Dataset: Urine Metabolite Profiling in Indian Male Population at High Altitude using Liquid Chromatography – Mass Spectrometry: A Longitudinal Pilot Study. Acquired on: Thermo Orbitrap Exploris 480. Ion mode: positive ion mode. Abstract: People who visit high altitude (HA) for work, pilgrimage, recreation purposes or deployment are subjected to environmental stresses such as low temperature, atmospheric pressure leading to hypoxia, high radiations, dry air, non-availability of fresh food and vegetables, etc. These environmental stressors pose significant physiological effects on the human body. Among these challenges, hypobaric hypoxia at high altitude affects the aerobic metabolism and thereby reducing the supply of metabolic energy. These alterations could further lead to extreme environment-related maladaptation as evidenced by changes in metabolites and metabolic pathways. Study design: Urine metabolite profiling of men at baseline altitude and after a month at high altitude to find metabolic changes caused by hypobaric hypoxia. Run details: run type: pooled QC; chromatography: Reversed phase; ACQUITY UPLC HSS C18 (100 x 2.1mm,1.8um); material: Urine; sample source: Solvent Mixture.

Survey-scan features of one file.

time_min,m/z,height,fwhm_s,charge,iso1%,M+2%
4.85,179.1182,3.1e6,4,-,-,-
4.85,139.1232,3.0e6,5,-,-,-
4.85,816.8599,2.9e6,6,2,88,-
4.85,323.1219,2.6e6,4,-,-,-
4.85,486.1979,2.6e6,4,-,-,-
4.85,348.2023,2.4e6,6,-,-,-
4.85,640.2066,2.2e6,5,-,-,-
4.87,144.0810,1.8e7,5,1,14,-
4.87,236.0955,7.4e6,4,-,-,-
4.87,185.0811,5.6e6,5,-,-,-
4.87,390.1402,4.9e6,4,-,-,-
4.87,161.1076,4.0e6,5,-,-,-
4.87,396.1408,3.4e6,5,-,-,-
4.87,283.1293,3.1e6,5,-,-,-
4.87,201.1124,2.7e6,6,-,-,-
4.87,197.0812,2.3e6,8,-,-,-
4.88,269.1500,1.2e7,5,1,14,-
4.88,257.1500,1.0e7,5,1,9,-
4.88,309.1425,9.0e6,4,-,-,-
4.88,275.1606,7.9e6,4,1,11,20
4.88,326.1603,5.5e6,4,-,-,-
4.88,184.0607,5.3e6,5,-,-,-
4.88,302.1603,4.5e6,5,-,-,-
4.88,390.1951,3.6e6,5,-,-,-
4.88,270.1340,3.4e6,5,-,-,-
4.88,400.2199,2.9e6,4,-,-,-
4.88,231.1343,2.4e6,6,-,-,-
4.88,925.4496,2.4e6,4,1,60,-
4.88,141.0912,2.4e6,13,-,-,-
4.88,267.1344,2.2e6,6,-,-,-
4.90,593.1920,1.1e7,4,1,33,-
4.90,192.1056,3.9e6,5,-,-,-
4.90,317.1236,3.8e6,6,-,-,-
4.92,368.1380,1.0e7,5,1,15,-
4.92,426.1449,9.2e6,5,1,16,-
4.92,358.1438,6.6e6,5,1,20,-
4.92,314.0840,6.0e6,5,-,-,-
4.92,166.0323,5.8e6,5,-,-,-
4.92,453.1624,5.5e6,5,1,24,-
4.92,225.0696,5.5e6,5,-,-,-
4.92,325.1511,3.5e6,4,-,-,-
4.92,140.0170,3.2e6,4,-,-,-
4.92,351.0416,3.1e6,5,-,-,-
4.92,269.0595,2.7e6,5,-,-,-
4.93,295.0751,1.7e7,5,1,13,-
4.93,271.0751,1.3e7,5,-,-,-
4.93,314.1814,8.8e6,4,-,-,-
4.93,297.1548,7.7e6,4,-,-,-
4.93,162.0551,7.0e6,3,-,-,-
4.93,328.1031,6.5e6,5,-,-,-
4.93,197.1287,5.5e6,6,-,-,-
4.93,319.1367,5.5e6,4,-,-,-
4.93,190.0977,4.8e6,4,-,-,-
4.93,438.0973,3.1e6,4,-,-,-
4.93,309.1085,2.9e6,4,-,-,-
4.93,253.0645,2.8e6,5,-,-,-
4.93,342.2129,2.7e6,4,-,-,-
4.93,434.1666,2.5e6,7,-,-,-
4.93,184.0429,2.4e6,5,-,-,-
4.93,167.1545,2.3e6,4,-,-,-
4.93,391.1619,2.2e6,4,-,-,-
4.95,346.2230,1.0e7,6,1,24,-
4.95,502.1287,9.9e6,4,-,-,-
4.95,441.1511,8.6e6,5,1,19,-
4.95,360.2022,4.7e6,5,-,-,-
4.95,153.0912,4.6e6,6,-,-,-
4.95,295.1656,4.3e6,4,-,-,-
4.95,342.2393,3.2e6,6,-,-,-
4.95,304.1218,2.7e6,11,-,-,-
4.95,294.1375,2.6e6,6,-,-,-
4.95,199.0967,2.3e6,16,-,-,-
4.95,171.1018,2.3e6,6,-,-,-
4.97,146.0602,1.9e7,6,1,12,-
4.97,105.0336,1.8e7,3,-,-,-
4.97,327.0506,1.5e7,4,-,-,-
4.97,304.1759,1.2e7,5,1,14,-
4.97,233.1288,1.1e7,5,1,15,-
4.97,670.2168,6.9e6,5,-,-,-
4.97,266.1139,5.6e6,5,-,-,-
4.97,311.0701,4.6e6,4,-,-,-
4.97,210.1128,4.4e6,4,-,-,-
4.97,248.1418,4.2e6,5,-,-,-
4.97,249.0873,4.0e6,6,-,-,-
4.97,227.1030,3.8e6,5,-,-,-
4.97,286.1402,3.1e6,5,-,-,-
4.97,184.6185,3.1e6,3,-,-,-
4.97,217.1073,2.9e6,9,-,-,-
4.97,329.0463,2.5e6,4,-,-,-
4.97,253.1651,2.3e6,4,-,-,-
4.98,257.1863,1.6e7,4,-,-,-
4.98,490.1286,6.1e6,3,-,-,-
4.98,166.1229,4.4e6,4,-,-,-
4.98,170.0602,3.8e6,5,1,14,-
4.98,380.1922,2.9e6,14,-,-,-
4.98,230.1026,2.6e6,5,-,-,-
4.98,306.1375,2.5e6,10,-,-,-
4.98,185.0712,2.2e6,5,-,-,-
5.00,326.0875,1.3e7,4,1,13,-
5.00,480.1542,1.2e7,4,1,26,-
5.00,330.1188,4.9e6,4,-,-,-
5.00,300.1446,4.7e6,5,-,-,-
5.00,291.1708,4.4e6,4,-,-,-
5.00,420.1872,3.3e6,8,-,-,-
5.00,328.1759,2.6e6,5,-,-,-
5.00,338.1274,2.4e6,4,-,-,-
5.00,278.1061,2.2e6,4,-,-,-
5.00,269.1387,2.0e6,15,-,-,-
5.01,409.2341,1.5e7,8,1,24,-
5.01,333.1161,9.2e6,4,-,-,-
5.01,251.1394,5.9e6,5,-,-,-
5.01,259.1655,5.6e6,5,-,-,-
5.01,232.1183,5.2e6,5,-,-,-
5.01,356.1921,4.9e6,4,-,-,-
5.01,180.0595,3.8e6,6,-,-,-
5.01,396.1871,2.6e6,12,-,-,-
5.01,273.1272,2.5e6,7,-,-,-
5.01,413.0440,2.2e6,5,-,-,-
5.01,168.1134,2.2e6,4,-,-,-
5.01,303.1014,2.1e6,4,-,-,-
5.01,243.1231,2.1e6,9,-,-,-
5.01,388.1246,2.0e6,8,-,-,-
5.03,366.1401,1.2e7,5,-,-,-
5.03,411.2497,9.6e6,5,1,25,-
5.03,328.1608,9.3e6,4,-,-,-
5.03,202.0477,5.8e6,5,-,-,-
5.03,282.1452,5.4e6,4,-,-,-
5.03,283.1293,5.1e6,5,-,-,-
5.03,254.1028,5.0e6,6,-,-,-
5.03,576.1298,5.0e6,6,-,-,-
5.03,303.1555,3.9e6,4,-,-,-
5.03,173.0810,3.3e6,5,-,-,-
5.03,179.0738,3.1e6,5,-,-,-
5.03,209.1288,2.5e6,5,-,-,-
5.03,155.0705,2.3e6,7,-,-,-
5.03,311.1341,2.1e6,4,-,-,-
5.03,207.1019,2.1e6,15,-,-,-
5.03,299.0029,2.0e6,4,-,-,-
5.05,118.0653,1.7e7,6,1,10,-
5.05,394.1715,1.4e7,6,1,16,-
5.05,267.1231,1.3e7,5,1,19,-
5.05,314.1967,1.3e7,8,1,19,-
5.05,123.0442,6.2e6,6,-,-,-
5.05,398.2028,4.9e6,5,-,-,-
5.05,285.1338,4.5e6,5,-,-,-
5.05,320.1709,3.9e6,6,1,16,-
5.05,166.0865,3.6e6,6,-,-,-
5.05,198.0586,3.6e6,5,-,-,-
5.05,230.0484,3.4e6,5,-,-,-
5.05,278.1425,3.0e6,4,-,-,-
5.05,263.0953,2.3e6,4,-,-,-
5.05,249.1125,2.1e6,6,-,-,-
5.05,453.1622,2.0e6,4,-,-,-
5.06,122.0602,1.5e7,6,1,9,-
5.06,436.1458,5.7e6,5,-,-,-
5.06,392.1195,4.4e6,4,-,-,-
5.06,247.0869,4.0e6,9,-,-,-
5.06,149.0599,3.0e6,5,-,-,-
5.06,224.0921,2.6e6,5,-,-,-
5.06,308.1168,2.4e6,4,-,-,-
5.06,265.0976,2.3e6,6,-,-,-
5.06,302.1239,2.1e6,4,-,-,-
5.06,289.1762,2.0e6,5,-,-,-
5.08,164.0378,1.2e7,5,-,-,-
5.08,250.1112,8.2e6,5,-,-,-
5.08,174.1126,5.7e6,3,-,-,-
5.08,199.1444,5.7e6,5,-,-,-
5.08,236.0955,4.7e6,5,-,-,-
5.08,159.1015,3.8e6,4,-,-,-
5.08,400.1245,3.5e6,4,-,-,-
5.08,122.0272,3.5e6,5,-,-,-
5.08,1153.8761,2.5e6,4,3,118,-
5.10,335.1971,2.0e7,4,1,18,-
5.10,206.0849,1.6e7,4,-,-,-
5.10,279.6865,1.3e7,6,2,41,-
5.10,425.2291,1.1e7,9,1,23,-
5.10,188.0743,9.8e6,5,-,-,-
5.10,166.1229,9.4e6,4,-,-,-
5.10,313.1400,7.1e6,4,-,-,-
5.10,200.1285,6.0e6,5,-,-,-
5.10,317.1236,5.5e6,5,-,-,-
5.10,316.2123,5.1e6,5,1,16,-
5.10,177.0549,4.2e6,5,-,-,-
5.10,191.1069,4.1e6,9,-,-,-
5.10,218.1391,3.6e6,5,-,-,-
5.10,187.0968,3.5e6,5,-,-,-
5.10,294.1375,3.2e6,5,-,-,-
5.10,357.1164,2.4e6,5,-,-,-
5.10,148.0395,2.4e6,5,-,-,-
5.10,167.1069,2.3e6,17,-,-,-
5.11,263.1394,1.8e7,7,1,15,-
5.11,156.1021,1.6e7,5,-,-,-
5.11,418.1353,1.0e7,4,-,-,-
5.11,262.1112,9.4e6,4,-,-,-
5.11,269.1137,6.3e6,5,-,-,-
5.11,202.0713,6.1e6,5,-,-,-
5.11,335.1342,4.9e6,5,-,-,-
5.11,190.1077,4.3e6,5,-,-,-
5.11,241.1188,4.3e6,4,-,-,-
5.11,141.0912,3.7e6,5,-,-,-
5.11,332.1346,3.7e6,5,-,-,-
